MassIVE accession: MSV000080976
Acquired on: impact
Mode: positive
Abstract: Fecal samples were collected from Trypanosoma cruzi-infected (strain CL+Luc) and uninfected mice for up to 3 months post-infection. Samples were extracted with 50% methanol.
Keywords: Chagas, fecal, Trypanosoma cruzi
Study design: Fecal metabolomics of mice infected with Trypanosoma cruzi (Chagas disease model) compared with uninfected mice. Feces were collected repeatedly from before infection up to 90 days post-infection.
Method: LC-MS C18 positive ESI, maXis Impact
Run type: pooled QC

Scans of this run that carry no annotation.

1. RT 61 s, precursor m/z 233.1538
70.072 : 20, 74.067 : 82, 86.101 : 77, 132.110 : 27,
136.080 : 20, 168.927 : 23, 170.964 : 21, 198.937 : 100,
201.932 : 22, 216.946 : 98

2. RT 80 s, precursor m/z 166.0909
84.966 : 81, 91.060 : 10, 102.976 : 15, 103.060 : 99,
105.051 : 13, 116.054 : 11, 120.087 : 100, 121.088 : 10,
134.947 : 11, 142.988 : 14

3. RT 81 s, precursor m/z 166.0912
84.965 : 93, 102.975 : 14, 103.059 : 86, 105.052 : 12,
117.063 : 9, 118.069 : 8, 120.086 : 100, 124.980 : 7,
133.983 : 13, 142.987 : 8

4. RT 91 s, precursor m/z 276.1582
86.103 : 9, 132.106 : 4, 169.940 : 3, 198.935 : 17,
213.930 : 4, 216.945 : 21, 234.955 : 100, 235.955 : 11,
236.953 : 10, 252.967 : 23

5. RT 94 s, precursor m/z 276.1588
84.965 : 3, 86.102 : 7, 132.108 : 5, 152.958 : 3,
194.914 : 4, 198.935 : 12, 216.946 : 14, 234.955 : 100,
235.955 : 6, 252.965 : 16

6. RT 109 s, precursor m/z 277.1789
100.082 : 6, 116.076 : 9, 118.091 : 13, 136.081 : 22,
198.936 : 14, 216.945 : 18, 234.955 : 100, 235.957 : 10,
236.952 : 8, 252.968 : 19

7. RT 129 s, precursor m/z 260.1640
86.102 : 21, 132.107 : 21, 189.125 : 15, 198.934 : 20,
212.922 : 15, 216.948 : 22, 230.934 : 13, 234.955 : 100,
248.944 : 17, 252.963 : 25

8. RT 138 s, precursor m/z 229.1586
70.072 : 44, 84.965 : 11, 86.102 : 66, 110.077 : 7,
116.077 : 100, 173.935 : 5, 175.124 : 6, 175.992 : 10,
199.030 : 5, 200.950 : 13

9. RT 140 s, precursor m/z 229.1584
69.077 : 9, 70.073 : 16, 84.967 : 5, 86.103 : 49,
87.106 : 5, 116.076 : 100, 161.963 : 4, 175.991 : 4,
186.967 : 4, 200.951 : 5

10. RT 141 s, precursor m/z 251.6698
84.084 : 5, 120.085 : 3, 129.108 : 4, 130.091 : 3,
174.990 : 5, 198.936 : 18, 216.945 : 20, 234.955 : 100,
235.955 : 10

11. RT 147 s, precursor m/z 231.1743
69.077 : 5, 70.072 : 45, 72.088 : 91, 84.088 : 14,
86.102 : 71, 116.076 : 100, 117.079 : 6, 130.092 : 6,
158.932 : 5, 198.934 : 5

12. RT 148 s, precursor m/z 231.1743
70.072 : 30, 72.088 : 74, 84.086 : 6, 86.102 : 59,
116.076 : 100, 117.079 : 4, 130.089 : 3, 132.107 : 4,
198.936 : 3, 216.940 : 4

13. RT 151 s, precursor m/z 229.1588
70.071 : 37, 72.087 : 10, 84.086 : 3, 86.102 : 56,
107.057 : 3, 116.076 : 100, 117.079 : 4, 149.064 : 4,
174.988 : 3, 175.986 : 2

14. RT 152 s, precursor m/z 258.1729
86.101 : 21, 107.055 : 15, 110.077 : 16, 158.097 : 16,
170.064 : 20, 175.122 : 15, 183.117 : 27, 216.944 : 15,
234.956 : 100, 252.970 : 19

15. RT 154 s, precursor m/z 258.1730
72.088 : 14, 107.056 : 14, 110.075 : 12, 170.064 : 16,
198.933 : 15, 216.947 : 25, 234.955 : 100, 235.955 : 11,
236.954 : 10, 252.965 : 19

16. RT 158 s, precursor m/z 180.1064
93.075 : 9, 103.060 : 36, 104.055 : 10, 105.050 : 10,
120.086 : 100, 156.980 : 12, 158.974 : 12, 160.044 : 8,
174.989 : 22, 176.985 : 16

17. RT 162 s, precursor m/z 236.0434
116.054 : 9, 134.066 : 10, 144.050 : 13, 162.060 : 100,
163.062 : 11, 192.038 : 7, 202.021 : 9, 210.048 : 9,
220.030 : 6, 228.060 : 6

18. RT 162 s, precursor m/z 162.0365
89.045 : 38, 105.050 : 4, 106.070 : 6, 107.055 : 13,
116.055 : 100, 117.061 : 10, 133.057 : 10, 134.065 : 34,
144.050 : 59, 145.054 : 7

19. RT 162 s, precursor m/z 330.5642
162.060 : 100, 163.063 : 9, 202.022 : 10, 210.048 : 8,
220.032 : 10, 238.042 : 12, 246.011 : 11, 256.053 : 10,
264.022 : 20, 282.032 : 36

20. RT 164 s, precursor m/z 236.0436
116.054 : 10, 134.064 : 14, 144.050 : 24, 148.044 : 6,
162.060 : 100, 163.062 : 7, 192.037 : 10, 202.022 : 14,
210.048 : 13, 220.031 : 10

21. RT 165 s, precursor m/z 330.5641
162.060 : 100, 163.063 : 9, 202.022 : 9, 210.048 : 7,
220.032 : 10, 238.043 : 14, 246.012 : 10, 256.053 : 11,
264.022 : 22, 282.032 : 36

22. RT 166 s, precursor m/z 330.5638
162.060 : 100, 202.022 : 13, 210.048 : 11, 220.033 : 13,
238.042 : 15, 246.012 : 13, 254.037 : 9, 256.053 : 13,
264.021 : 26, 282.032 : 43

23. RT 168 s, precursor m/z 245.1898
86.102 : 47, 134.066 : 11, 144.049 : 14, 162.060 : 100,
192.038 : 16, 202.022 : 18, 210.049 : 21, 220.033 : 16,
236.026 : 15, 238.043 : 18

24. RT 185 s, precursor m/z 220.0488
107.054 : 28, 108.058 : 10, 128.054 : 71, 132.050 : 19,
146.065 : 100, 162.058 : 12, 184.012 : 32, 186.028 : 10,
202.021 : 50, 204.038 : 12

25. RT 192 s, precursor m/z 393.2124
86.103 : 29, 110.075 : 21, 120.086 : 28, 136.081 : 23,
147.118 : 14, 185.169 : 14, 216.094 : 27, 279.135 : 13,
300.112 : 14, 393.213 : 100

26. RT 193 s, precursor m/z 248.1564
84.087 : 14, 107.054 : 15, 112.117 : 22, 113.076 : 11,
120.062 : 12, 131.054 : 14, 155.123 : 62, 210.071 : 18,
225.095 : 100, 226.098 : 15

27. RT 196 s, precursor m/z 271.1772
84.087 : 17, 107.055 : 100, 112.117 : 34, 135.049 : 20,
150.073 : 57, 155.123 : 53, 163.080 : 23, 165.095 : 15,
191.074 : 42, 223.033 : 15

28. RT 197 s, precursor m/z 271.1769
84.088 : 22, 107.055 : 100, 112.117 : 35, 121.070 : 28,
150.073 : 51, 155.122 : 47, 163.078 : 19, 165.097 : 18,
191.075 : 34, 223.031 : 21

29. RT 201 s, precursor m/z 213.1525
79.059 : 13, 81.076 : 5, 84.967 : 11, 91.060 : 11,
93.076 : 23, 105.050 : 5, 107.091 : 25, 133.107 : 8,
135.122 : 100, 149.135 : 6

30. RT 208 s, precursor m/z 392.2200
86.102 : 37, 98.102 : 71, 110.076 : 12, 120.086 : 29,
136.081 : 13, 166.092 : 24, 171.154 : 31, 199.148 : 100,
319.175 : 40, 320.181 : 16

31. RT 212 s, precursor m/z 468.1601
86.102 : 5, 137.066 : 8, 147.049 : 6, 206.122 : 51,
236.132 : 24, 250.147 : 8, 277.195 : 6, 307.206 : 9,
455.256 : 23, 468.159 : 100

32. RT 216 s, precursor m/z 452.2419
86.103 : 15, 100.081 : 41, 120.086 : 7, 146.086 : 100,
147.089 : 10, 156.072 : 5, 229.159 : 5, 241.157 : 7,
259.170 : 23, 279.173 : 7

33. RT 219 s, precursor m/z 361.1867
84.087 : 4, 86.101 : 12, 110.079 : 5, 120.086 : 15,
137.063 : 4, 231.129 : 5, 289.167 : 100, 290.170 : 15,
338.913 : 4, 361.186 : 68

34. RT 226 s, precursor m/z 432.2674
86.103 : 25, 120.087 : 15, 130.071 : 16, 136.080 : 25,
159.098 : 19, 187.112 : 15, 228.068 : 100, 229.067 : 14,
273.128 : 29, 279.100 : 17

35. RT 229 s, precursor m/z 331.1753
109.107 : 5, 110.079 : 5, 155.087 : 5, 159.121 : 5,
251.185 : 5, 259.156 : 92, 259.211 : 6, 260.157 : 7,
269.191 : 14, 331.176 : 100

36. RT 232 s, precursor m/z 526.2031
86.104 : 5, 110.075 : 3, 120.086 : 4, 136.081 : 3,
159.097 : 2, 199.185 : 3, 218.107 : 11, 229.159 : 3,
331.193 : 3, 526.202 : 100

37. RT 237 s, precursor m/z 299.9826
177.016 : 41, 189.968 : 35, 193.978 : 34, 207.979 : 52,
225.988 : 72, 235.003 : 100, 236.006 : 16, 243.999 : 56,
281.008 : 25, 283.976 : 6

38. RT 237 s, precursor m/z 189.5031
97.017 : 18, 125.012 : 27, 128.993 : 13, 145.985 : 25,
163.999 : 90, 164.021 : 56, 173.002 : 100, 174.001 : 14,
176.013 : 29, 177.017 : 100

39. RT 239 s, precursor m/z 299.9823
177.016 : 58, 189.967 : 40, 193.977 : 59, 196.011 : 11,
207.979 : 75, 225.989 : 75, 235.002 : 100, 236.009 : 23,
244.000 : 75, 281.009 : 34

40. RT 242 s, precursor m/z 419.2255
120.087 : 5, 159.096 : 5, 281.012 : 3, 347.144 : 3,
347.208 : 100, 348.211 : 22, 349.211 : 3, 417.206 : 3,
417.274 : 3, 419.229 : 95

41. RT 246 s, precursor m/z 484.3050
86.103 : 33, 110.077 : 24, 116.076 : 23, 120.086 : 54,
156.081 : 24, 233.168 : 75, 261.163 : 26, 438.297 : 21,
466.291 : 34, 484.305 : 100

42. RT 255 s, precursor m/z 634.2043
345.151 : 3, 518.228 : 4, 520.270 : 4, 522.253 : 3,
534.222 : 11, 536.238 : 100, 537.240 : 31, 538.238 : 9,
554.248 : 9, 555.251 : 3

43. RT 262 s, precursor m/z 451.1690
110.077 : 12, 156.083 : 14, 351.186 : 11, 369.068 : 100,
370.070 : 21, 376.202 : 10, 387.077 : 78, 388.080 : 12,
435.289 : 8, 449.221 : 7

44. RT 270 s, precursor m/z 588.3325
86.102 : 3, 120.086 : 4, 199.186 : 5, 227.106 : 2,
227.181 : 2, 343.168 : 100, 344.173 : 24, 466.237 : 6,
467.243 : 6, 468.249 : 3

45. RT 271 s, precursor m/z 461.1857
120.086 : 11, 137.064 : 16, 304.195 : 14, 307.096 : 10,
364.140 : 18, 372.156 : 16, 373.147 : 14, 384.158 : 21,
393.162 : 12, 461.187 : 100

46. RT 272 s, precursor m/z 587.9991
120.086 : 4, 199.185 : 4, 343.168 : 100, 344.174 : 19,
464.224 : 3, 465.229 : 2, 466.235 : 10, 467.241 : 7,
468.247 : 2, 585.240 : 3

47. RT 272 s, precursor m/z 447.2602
110.076 : 8, 124.081 : 7, 140.113 : 7, 156.083 : 7,
253.198 : 8, 351.185 : 7, 375.238 : 89, 376.243 : 19,
445.256 : 5, 447.260 : 100

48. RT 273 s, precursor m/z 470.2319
156.082 : 6, 166.055 : 4, 180.106 : 7, 327.138 : 4,
345.147 : 100, 346.151 : 29, 347.157 : 7, 351.189 : 8,
367.186 : 5, 468.304 : 13

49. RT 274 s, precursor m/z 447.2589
110.076 : 5, 124.081 : 7, 156.081 : 4, 253.197 : 4,
351.184 : 4, 369.199 : 6, 375.237 : 100, 376.241 : 22,
445.260 : 4, 447.259 : 88

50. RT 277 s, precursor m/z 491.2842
120.087 : 5, 229.079 : 3, 333.174 : 4, 349.173 : 5,
351.187 : 14, 369.197 : 11, 419.264 : 73, 420.268 : 17,
489.317 : 5, 491.285 : 100

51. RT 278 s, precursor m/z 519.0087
126.027 : 40, 147.123 : 19, 159.120 : 19, 227.148 : 29,
319.245 : 19, 337.256 : 64, 462.269 : 100, 463.272 : 31,
516.278 : 20, 517.311 : 21

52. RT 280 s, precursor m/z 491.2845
351.189 : 11, 367.130 : 16, 368.137 : 11, 369.198 : 14,
387.191 : 9, 405.199 : 14, 419.265 : 50, 420.266 : 13,
469.218 : 7, 491.286 : 100

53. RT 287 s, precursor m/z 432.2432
146.034 : 21, 147.120 : 17, 162.119 : 19, 170.105 : 20,
216.110 : 44, 217.114 : 17, 367.181 : 17, 385.191 : 100,
386.195 : 24, 403.201 : 71

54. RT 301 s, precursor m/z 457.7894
159.121 : 14, 195.144 : 10, 355.267 : 32, 389.255 : 100,
409.184 : 11, 429.230 : 15, 431.267 : 20, 445.206 : 14,
447.249 : 16, 448.250 : 11

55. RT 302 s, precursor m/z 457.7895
133.107 : 13, 149.101 : 16, 159.122 : 12, 355.268 : 26,
389.253 : 100, 429.232 : 14, 431.271 : 14, 445.201 : 14,
447.244 : 25, 455.248 : 12

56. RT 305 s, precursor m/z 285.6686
105.075 : 15, 159.122 : 17, 187.110 : 18, 196.114 : 11,
197.113 : 16, 200.118 : 16, 206.119 : 50, 215.124 : 81,
224.129 : 100, 233.134 : 29

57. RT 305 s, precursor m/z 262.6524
131.089 : 17, 133.105 : 20, 182.102 : 24, 191.107 : 23,
199.069 : 15, 205.112 : 23, 214.118 : 63, 223.121 : 100,
232.126 : 63, 241.131 : 20

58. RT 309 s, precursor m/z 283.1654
95.091 : 15, 159.122 : 20, 161.139 : 15, 196.098 : 15,
200.119 : 17, 206.120 : 44, 215.125 : 77, 223.122 : 16,
224.129 : 100, 233.134 : 28

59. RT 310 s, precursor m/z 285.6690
95.092 : 11, 105.076 : 12, 159.122 : 13, 196.100 : 12,
197.113 : 12, 200.119 : 12, 206.118 : 41, 215.124 : 79,
224.129 : 100, 233.134 : 27

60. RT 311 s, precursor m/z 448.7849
124.081 : 9, 159.121 : 13, 355.266 : 24, 356.271 : 8,
410.262 : 6, 411.224 : 8, 429.234 : 37, 430.236 : 12,
446.274 : 8, 447.244 : 100
